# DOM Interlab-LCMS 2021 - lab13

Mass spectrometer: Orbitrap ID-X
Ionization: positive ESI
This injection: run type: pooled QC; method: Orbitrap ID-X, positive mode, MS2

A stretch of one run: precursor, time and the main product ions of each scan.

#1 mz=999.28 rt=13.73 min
dominant: 299.36,355.42,359.38
intermediate: 173.54,285.29,356.42,360.39,371.47,372.47,429.51

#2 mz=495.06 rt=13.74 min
dominant: 495.06
intermediate: 173.54
minor: 70.81,89.15,141.07,199.77,273.24,283.46,360.18,495.12

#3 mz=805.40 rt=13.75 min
dominant: 173.54
intermediate: 89.15,133.22,370.30,805.40
minor: 177.29,246.33,304.93,591.95,618.86

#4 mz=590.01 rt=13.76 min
dominant: 590.01
intermediate: 173.54
minor: 80.93,89.15,146.85,192.74,284.55,311.60,312.61,590.13

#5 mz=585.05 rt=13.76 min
dominant: 89.15,133.22,371.60
intermediate: 177.29,372.60,585.05
minor: 130.22,134.22,283.46,568.01

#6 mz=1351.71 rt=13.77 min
dominant: 173.54
intermediate: 173.55,225.27,239.33,299.36,355.42,359.38,429.51
minor: 430.52,794.57

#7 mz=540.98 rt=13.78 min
dominant: 89.15,133.22,327.53
intermediate: 177.29,328.53,540.98
minor: 130.22,134.22,239.39,283.46

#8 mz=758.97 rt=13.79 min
dominant: 89.15,133.22,173.54,299.36
intermediate: 239.33,300.36,301.36,361.38,505.61,547.88

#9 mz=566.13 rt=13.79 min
dominant: 282.56,310.62,566.13
intermediate: 281.57,283.56,299.60,309.63,311.62,327.66
minor: 173.55

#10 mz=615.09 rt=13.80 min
dominant: 89.15,133.22,415.67
intermediate: 130.21,173.54,173.55,177.29,416.67,615.09
minor: 134.22

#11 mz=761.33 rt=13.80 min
dominant: 89.15,133.22,173.54,761.33
intermediate: 177.29,299.36,300.36,301.36,506.61,547.88

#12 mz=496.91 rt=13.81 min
dominant: 89.15,133.22,283.46
intermediate: 177.29,284.46
minor: 130.22,195.32,239.39,479.87,496.91

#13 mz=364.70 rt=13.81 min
dominant: 89.15,151.25
intermediate: 133.22
minor: 130.22,152.25

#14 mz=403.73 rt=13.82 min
dominant: 148.22
intermediate: 147.24,165.27,281.57,282.56,403.73
minor: 105.14,149.23,173.54,282.58

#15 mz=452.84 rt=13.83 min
dominant: 89.15,239.39
intermediate: 133.22
minor: 130.22,151.25,177.29,195.32,240.39,435.80

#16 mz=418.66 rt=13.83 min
dominant: 201.31,401.62
intermediate: 101.16,111.15,129.18,147.21,173.54,173.55,183.28,329.49

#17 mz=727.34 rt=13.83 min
dominant: 453.81
intermediate: 95.18,454.81,552.05,553.06
minor: 85.19,141.23,146.85,146.85,173.54

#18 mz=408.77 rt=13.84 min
dominant: 195.32
intermediate: 89.15,133.22
minor: 107.18,130.22,151.25,177.29,196.32,391.73

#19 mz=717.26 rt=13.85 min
dominant: 89.15,133.22,717.27
intermediate: 173.55,177.29,387.69,388.69,503.81,699.31,700.22

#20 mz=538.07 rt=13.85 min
dominant: 282.56
intermediate: 281.57,283.56,299.60,538.07
minor: 173.54,300.61

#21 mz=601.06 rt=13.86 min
dominant: 89.15,133.22,415.67
intermediate: 135.18,161.26,173.54,177.29,371.60,416.67,601.06

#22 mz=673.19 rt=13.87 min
dominant: 89.15,133.22,673.19
intermediate: 130.22,173.55,177.29,459.74,460.74,656.15,657.15

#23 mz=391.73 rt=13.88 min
dominant: 89.15,195.32
intermediate: 133.22,149.17,151.25
minor: 87.13,107.18,173.54,177.29,196.32

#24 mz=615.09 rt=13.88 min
dominant: 89.15,133.22,415.67,615.09
intermediate: 173.55,177.29,416.67
minor: 130.22,221.36,598.05

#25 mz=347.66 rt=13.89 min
dominant: 89.15,151.25
intermediate: 71.16,85.19,113.17,133.22,137.20,173.54
minor: 87.17,103.18

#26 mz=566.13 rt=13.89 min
dominant: 282.56,310.62,566.13
intermediate: 173.54,281.57,283.56,299.60,309.63,311.62,327.66

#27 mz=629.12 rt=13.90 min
dominant: 89.15,133.22,613.08
intermediate: 134.22,173.54,177.29,415.67,416.67,517.76,614.09

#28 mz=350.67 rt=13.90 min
dominant: 89.15,151.25
intermediate: 103.18,133.22,333.63
minor: 71.16,85.19,130.22,165.28,173.54

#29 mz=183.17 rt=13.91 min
dominant: 119.09,142.12
intermediate: 59.99,101.06,114.08,183.37
minor: 57.00,129.09,132.10,173.54

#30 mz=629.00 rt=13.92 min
dominant: 89.15,133.22,415.67,629.00,629.12
intermediate: 177.29,404.52,516.76,612.08,613.09

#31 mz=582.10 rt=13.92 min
dominant: 280.54,281.57,282.56,536.05,537.06
intermediate: 173.54,279.56,297.58,299.60,538.07

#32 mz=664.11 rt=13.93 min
dominant: 495.76,551.88,607.99
intermediate: 173.55,383.52,439.64,496.76,552.88,609.00,664.11

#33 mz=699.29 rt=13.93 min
dominant: 335.57,353.60
intermediate: 105.11,109.17,173.54,336.58,354.61,425.75,699.31,699.36

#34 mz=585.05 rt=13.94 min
dominant: 89.15,133.22,371.60
intermediate: 130.21,173.54,177.29,372.60,568.01,569.02,585.05

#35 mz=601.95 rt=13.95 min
dominant: 135.18
intermediate: 89.15,133.22,173.54,269.38,283.54
minor: 136.18,189.24,416.67,602.07

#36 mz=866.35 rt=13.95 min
dominant: 173.55,866.35
intermediate: 173.53,173.54,347.09,437.52,461.97,494.85,820.30,821.30

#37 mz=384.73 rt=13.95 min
dominant: 338.68
intermediate: 69.14,83.17,97.20,135.25,173.55,303.61,321.63,339.68
minor: 111.19

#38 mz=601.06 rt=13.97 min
dominant: 135.18,189.24
intermediate: 89.15,133.22,173.54,173.55,269.38,283.54,311.60,416.67

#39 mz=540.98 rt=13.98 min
dominant: 89.15,133.22,327.53
intermediate: 130.22,177.29,328.53,523.94,524.94,540.98
minor: 71.16

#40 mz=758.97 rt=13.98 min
dominant: 299.36
intermediate: 281.33,300.36,355.42,359.38,415.45,429.51,503.61,504.61,758.98

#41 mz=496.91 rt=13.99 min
dominant: 89.15,133.22,283.46,479.87
intermediate: 71.16,130.22,177.29,284.46,480.87,496.91

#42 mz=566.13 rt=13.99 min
dominant: 282.56,310.62,566.13
intermediate: 281.57,283.56,299.60,309.63,311.62,327.66
minor: 300.61

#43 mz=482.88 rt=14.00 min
dominant: 89.15,133.22,283.46
intermediate: 177.29,284.46
minor: 130.22,173.54,239.39,465.84,482.88

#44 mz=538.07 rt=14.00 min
dominant: 282.56
intermediate: 281.57,283.56,299.60,538.07
minor: 300.61

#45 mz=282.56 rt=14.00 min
dominant: 282.56
intermediate: 89.15,173.55
minor: 70.53,72.81,126.20,152.21,173.54,222.22,282.50

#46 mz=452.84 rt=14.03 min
dominant: 89.15,133.22,239.39,435.80
intermediate: 71.16,85.19,177.29,436.80
minor: 130.22,240.39

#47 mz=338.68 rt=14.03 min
dominant: 338.68
intermediate: 69.14,81.15,83.17,95.18,97.20,109.21,135.25,303.61,321.63

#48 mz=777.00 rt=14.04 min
dominant: 299.36,355.42,359.38,371.47
intermediate: 223.28,225.27,281.33,285.29,356.42,429.51

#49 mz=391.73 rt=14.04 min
dominant: 89.15,195.32
intermediate: 71.16,85.19,133.22,149.17,173.54,173.55,177.29,391.73

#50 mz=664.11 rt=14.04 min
dominant: 495.76,551.88,607.99
intermediate: 383.52,439.64,496.76,552.88,609.00,664.11
minor: 440.64

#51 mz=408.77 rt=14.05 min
dominant: 89.15,195.32,391.73
intermediate: 71.16,133.22,177.29,392.73
minor: 85.19,130.22,151.25

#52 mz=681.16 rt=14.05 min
dominant: 495.76,551.88,607.99,664.11,665.12
intermediate: 439.64,496.76,552.88,609.00
minor: 440.64

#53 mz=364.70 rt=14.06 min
dominant: 89.15,151.25
intermediate: 71.16,85.19,130.22,133.22,347.66,348.66
minor: 107.18,152.25

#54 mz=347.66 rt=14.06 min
dominant: 89.15
intermediate: 71.16,85.19,133.22,151.25
minor: 90.15,107.18,130.22

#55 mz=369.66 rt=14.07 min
dominant: 369.66
intermediate: 86.15,173.54,369.79
minor: 85.16,103.19,309.63,310.62,324.65,369.71

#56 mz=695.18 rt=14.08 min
dominant: 495.76,551.88,607.99,664.11
intermediate: 173.55,439.64,496.76,552.88,609.00,665.12

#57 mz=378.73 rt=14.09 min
dominant: 338.68
intermediate: 69.14,71.16,83.17,89.15,95.18,97.20,151.25,303.61,321.63

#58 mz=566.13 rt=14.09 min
dominant: 282.56,310.62,566.13
intermediate: 281.57,283.56,299.60,309.63,311.62,327.66
minor: 328.67

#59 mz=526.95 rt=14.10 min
dominant: 89.15,133.22,327.53
intermediate: 177.29,328.53,526.95
minor: 90.15,134.22,173.54,283.46

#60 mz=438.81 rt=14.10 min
dominant: 89.15,239.39
intermediate: 133.22
minor: 151.25,177.29,195.32,240.39,421.77
